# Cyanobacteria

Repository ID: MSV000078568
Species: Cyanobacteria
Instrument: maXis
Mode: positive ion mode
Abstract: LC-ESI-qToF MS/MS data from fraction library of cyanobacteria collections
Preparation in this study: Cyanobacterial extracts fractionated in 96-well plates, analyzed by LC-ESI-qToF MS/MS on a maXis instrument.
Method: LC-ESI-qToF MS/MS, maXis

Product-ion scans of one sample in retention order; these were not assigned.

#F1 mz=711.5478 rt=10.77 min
147.1235=44
148.0036=48
158.9671=36
205.0301=34
226.9529=81
269.1207=37
298.9159=44
362.9331=37
379.2649=36
379.9047=37
407.1394=39
436.8671=40
458.2511=42
510.8716=39
518.3982=35
520.0399=52
529.0013=39
549.4788=44
550.5004=45
583.3917=53
593.3124=45
640.5497=39
644.4435=34
694.5422=38
707.5392=37
708.5541=100
708.6601=87
709.5324=38

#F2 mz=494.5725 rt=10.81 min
141.1621=1
158.9678=1
202.1168=1
219.1353=1
226.2185=1
226.9502=3
234.1629=1
239.2306=1
242.2872=1
264.0386=1
265.1620=1
269.2973=1
270.3167=2
283.6856=1
294.9413=1
310.8285=1
338.2003=1
362.9243=1
369.2660=1
379.3118=1
409.7780=1
449.3775=1
451.7814=1
464.8148=1
471.8268=1
492.3692=1
492.5506=3
494.5653=100

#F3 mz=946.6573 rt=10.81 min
200.9527=5
226.9529=6
276.1403=4
326.8805=4
336.9497=5
343.2629=5
389.3353=4
391.1950=5
441.2929=8
447.3336=5
459.0912=6
466.5387=4
496.1568=4
506.3028=5
518.3126=5
535.1767=5
535.3931=4
576.5715=5
605.4507=4
758.4735=4
784.6385=5
813.5179=7
814.5045=4
859.5469=4
868.2632=5
942.6190=6
945.0698=7
946.6434=100

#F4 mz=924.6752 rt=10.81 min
216.9273=9
226.9519=20
252.2695=15
264.2821=11
265.2530=12
282.2769=35
283.2795=13
300.2872=17
301.2945=26
318.3085=11
342.3085=9
360.9829=11
376.2500=9
508.5746=16
564.5369=23
582.5405=36
583.5490=20
600.5552=91
601.5591=28
681.2734=10
762.6125=18
790.0009=14
793.5504=11
875.7686=10
878.6865=9
922.0082=100
922.7847=11
923.0231=27

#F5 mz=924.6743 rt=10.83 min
221.1606=10
226.9496=22
264.2703=14
265.2508=22
282.1956=10
282.2772=16
300.2878=12
327.2222=11
329.0321=10
508.1313=10
564.5334=20
579.3416=11
582.5461=61
582.8584=10
583.5391=15
583.5749=16
584.5558=10
600.5535=100
601.5532=26
601.6559=10
602.5536=17
640.7858=11
702.8599=10
821.5170=10
922.0137=81
922.6328=13
922.6584=11
923.0118=29

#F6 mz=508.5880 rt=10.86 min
97.1059=50
145.0642=51
158.9594=69
229.2366=57
256.2952=48
284.3258=89
285.2898=48
287.1485=62
343.1333=43
362.8604=50
439.1558=49
441.2958=65
441.9483=51
442.1743=55
442.2887=75
443.2883=42
445.8734=50
451.7765=59
461.3877=54
463.2492=52
464.3808=59
490.5241=45
506.3826=46
506.5637=100

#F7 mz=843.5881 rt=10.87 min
223.9279=20
226.9524=87
264.2747=19
303.0038=25
345.0235=20
362.9249=20
405.1697=20
434.9055=24
441.3168=20
489.1630=22
521.4611=22
566.2846=20
567.2946=53
568.2983=74
584.2585=30
590.1506=20
617.3592=22
654.4808=20
707.5486=32
741.5092=34
767.4828=20
775.6649=21
776.5358=21
829.5565=19
839.6502=20
840.4897=29
841.5145=100
841.6358=36

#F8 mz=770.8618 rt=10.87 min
154.0891=20
169.0562=34
226.9509=62
237.0955=25
265.1150=22
321.1760=34
349.2099=100
350.2108=28
362.9350=30
421.2264=25
430.9140=32
449.2393=23
459.3131=25
459.3677=23
460.3097=25
498.9101=26
503.3164=21
510.3181=19
520.4753=20
531.3395=51
566.8889=23
574.3826=26
587.4051=20
617.3641=23
629.4495=27
634.8818=25
661.5007=20
755.5884=20

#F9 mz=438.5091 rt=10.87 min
226.2600=76
232.0779=69
278.1245=82
300.9011=71
305.0896=92
315.1653=100
405.7388=96

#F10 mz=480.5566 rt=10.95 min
200.2365=2
209.9382=2
216.1051=2
218.0023=2
226.9493=2
227.9579=2
228.2585=2
242.2815=2
256.2967=2
258.3132=2
270.3105=2
336.3286=2
371.1613=2
411.0241=2
428.3232=2
432.7461=2
439.1420=3
440.1281=2
441.3022=11
441.3498=4
442.2914=4
443.8084=2
446.1175=2
455.3331=2
464.5356=2
477.3296=2
477.3987=2
480.5500=100

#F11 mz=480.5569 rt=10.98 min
97.1040=14
158.9624=13
172.1139=12
190.1215=13
213.1425=15
226.2481=12
228.2673=15
230.2623=17
240.2719=12
242.2886=14
256.3002=21
260.2487=12
298.9055=11
352.7934=13
366.4216=13
384.1837=12
398.7852=14
438.4574=11
439.1269=25
439.2162=14
441.1250=18
441.2916=100
442.1342=21
442.3047=28
477.3196=13
477.5240=13
478.3174=13
478.4421=13

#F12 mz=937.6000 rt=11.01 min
146.1160=22
209.1168=18
224.8759=19
226.9482=100
232.9093=20
262.2268=20
301.2151=19
326.1138=20
365.1157=23
373.0765=19
431.9053=21
444.3446=25
474.0765=22
520.5749=32
522.5965=86
523.5986=37
566.8716=28
619.1849=20
634.8698=28
638.2681=19
659.3577=24
660.4077=20
666.4287=19
681.3436=25
696.4939=19
805.4604=22
829.2349=19
935.6772=29

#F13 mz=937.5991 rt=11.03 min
103.0385=3
132.9883=3
155.0689=4
200.9607=4
226.9507=10
293.1728=3
313.2749=3
320.8696=4
335.2560=3
362.9265=3
390.2579=5
488.8062=3
497.3151=3
506.9513=3
522.5942=22
539.3183=3
558.2002=3
566.8904=3
624.4955=3
659.3592=10
660.3617=5
681.3386=4
702.8666=3
775.5405=5
818.6148=3
929.8698=3
934.6519=5
937.5858=100

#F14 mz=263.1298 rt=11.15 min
109.0765=14
122.0567=16
135.0970=18
161.0645=15
168.9667=11
187.0852=12
190.9378=19
207.0961=14
208.1055=12
218.1289=19
242.8717=31
243.0724=12
261.1277=100
261.1876=15

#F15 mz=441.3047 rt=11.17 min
139.1592=4
145.1003=5
158.9672=8
190.8992=4
227.9579=4
242.9202=3
285.3103=4
286.3097=5
342.0617=4
342.2200=3
371.1570=7
388.3461=3
398.3763=3
402.8579=4
403.3055=3
410.1531=5
432.2661=5
438.5033=46
438.7788=4
439.2679=4
439.3375=7
439.5053=18
441.2981=100

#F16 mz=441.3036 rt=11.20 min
197.1588=6
226.9513=6
238.9014=4
261.1357=3
315.1564=3
329.2378=4
371.1584=4
373.2193=10
399.2147=5
438.2951=4
438.5038=33
439.1360=5
439.2699=5
439.5053=42
441.2985=100

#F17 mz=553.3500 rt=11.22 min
184.8917=4
211.1597=4
441.2119=17
442.2138=7
497.2782=100
498.2802=51
499.2871=5
551.3671=5
551.6307=7

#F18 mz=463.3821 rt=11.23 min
177.1306=78
200.0252=64
217.8846=61
226.9523=52
235.1275=61
242.2823=100
259.0493=60
270.3133=52
280.2430=60
287.1688=57
293.2139=61
294.9307=58
322.2383=60
334.2293=54
447.1099=57
461.0886=57
461.2750=70
461.3194=54
461.3512=40

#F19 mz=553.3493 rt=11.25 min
178.0207=4
181.0528=5
264.2747=5
313.2790=7
352.9008=4
430.9181=7
441.2169=21
442.2151=6
497.2796=100
498.2823=27
499.2849=4
539.3098=5
550.3580=7
550.6247=7
551.4585=6
551.6251=6

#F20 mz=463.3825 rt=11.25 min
127.1440=53
146.8558=77
158.9596=52
184.8864=49
205.1613=78
226.9546=100
227.9549=55
249.1451=48
263.2016=75
267.1151=60
270.3106=47
293.2191=87
309.2486=60
311.2005=47
324.0797=53
388.2755=47
397.2370=51

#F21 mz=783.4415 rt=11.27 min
149.0224=12
181.0983=13
195.0044=20
226.9445=11
231.0121=11
243.9449=10
252.2680=10
266.2845=10
280.0500=10
307.9158=9
323.1738=9
331.0172=11
350.1886=11
365.2304=10
541.2066=16
555.2299=22
556.2178=17
557.2294=15
576.3563=13
647.4080=10
692.8389=11
698.6293=11
779.5651=14
780.5562=13
781.4358=13
781.5264=16
781.5936=22
783.4325=100

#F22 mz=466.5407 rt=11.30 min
210.9921=4
216.9193=4
226.9493=4
227.9549=5
242.2826=7
243.2894=4
254.2825=4
375.1868=4
399.1711=5
399.2561=4
417.9693=4
424.1672=4
453.4028=4
463.3811=3
464.3067=4
464.5039=4
466.5347=100

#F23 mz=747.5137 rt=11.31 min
184.1213=42
226.9533=74
234.9025=63
243.0753=50
252.8817=60
259.1584=47
259.2064=47
266.2909=57
314.2717=48
388.8639=48
453.7885=48
491.2573=72
492.2470=71
492.2894=44
494.5584=72
613.4050=45
616.5787=45
653.4412=46
678.7247=43
680.4401=61
709.3790=100
710.3843=56
744.4866=62
744.8297=53
744.9565=53
745.4111=51
745.5611=81
745.8661=45

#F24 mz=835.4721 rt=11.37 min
107.0881=11
149.1343=10
161.8637=13
226.9520=59
240.2474=12
264.2749=12
270.9789=15
366.7463=11
402.3711=11
417.3354=10
430.9164=24
481.3250=10
498.9104=18
550.5135=11
553.4109=10
566.8933=14
569.4256=10
579.2202=27
583.2498=24
584.2559=29
626.5265=13
635.4283=11
702.8669=16
775.6500=12
833.4442=11
833.5453=14
833.6365=15
835.4612=100

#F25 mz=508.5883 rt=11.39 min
221.1237=4
226.9496=3
250.1107=3
251.1315=4
253.1320=3
256.2543=3
256.2976=4
268.3022=4
284.3332=3
285.3072=3
312.8742=3
352.2971=3
371.1541=4
396.7615=4
431.2822=3
441.2981=2
442.2924=3
448.8547=3
471.1270=5
504.4998=4
506.3971=4
506.4553=3
506.5659=6
507.0736=3
508.5815=100

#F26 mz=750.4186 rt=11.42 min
175.9552=6
226.9493=9
251.1311=5
271.2045=5
283.2865=6
314.2906=6
447.8952=6
484.3024=12
494.5712=6
495.5736=6
497.3653=5
633.4659=7
655.3062=5
673.5336=5
674.5309=6
677.5115=5
680.4410=6
694.3467=11
709.3807=100
710.3809=47
711.3786=57
712.3856=25
713.3940=9
746.5834=5
746.8601=7
747.5792=9
747.6160=7
748.4979=6

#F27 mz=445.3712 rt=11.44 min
159.9697=5
176.0713=5
178.9883=6
243.9421=9
249.1007=6
293.1626=6
378.8925=5
442.2980=11
443.2964=6
443.3338=5
443.3775=6
445.3653=100

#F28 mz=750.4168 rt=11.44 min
191.1767=5
199.1450=4
226.9516=6
353.2298=5
447.2864=4
490.1758=4
499.3218=4
589.3432=5
655.3261=7
680.4496=6
681.4471=6
693.3511=10
695.3544=6
709.3784=100
710.3822=57
711.3774=55
711.4861=5
712.3803=22
734.3679=6
746.8426=8
747.4714=5
747.5070=8

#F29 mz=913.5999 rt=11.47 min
183.0589=33
304.1555=30
312.2371=31
494.5636=77
495.5609=40
538.2267=55
538.2704=30
574.4037=33
587.2593=38
591.2590=40
651.1559=31
657.3570=39
659.3536=100
660.3712=35
678.4294=32
787.5400=31
843.5401=31
873.3927=36
899.6596=35
909.5363=68
909.6812=31
910.5315=32
910.5541=57
910.6190=64
910.6829=36
911.5471=51
911.6970=46
911.8732=31

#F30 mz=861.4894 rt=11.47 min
185.1572=46
226.9483=89
264.2658=49
286.1514=48
395.2838=41
441.2911=71
503.2484=40
561.2807=41
583.2437=100
584.2512=48
604.4078=41
605.2350=44
606.2278=53
619.5604=43
637.4774=69
638.4749=50
703.5832=42
726.5485=54
727.6210=41
728.4857=43
778.5898=100
779.6232=41
792.6830=73
796.4121=40
857.6702=50
857.7468=53
858.4949=63
859.7811=41
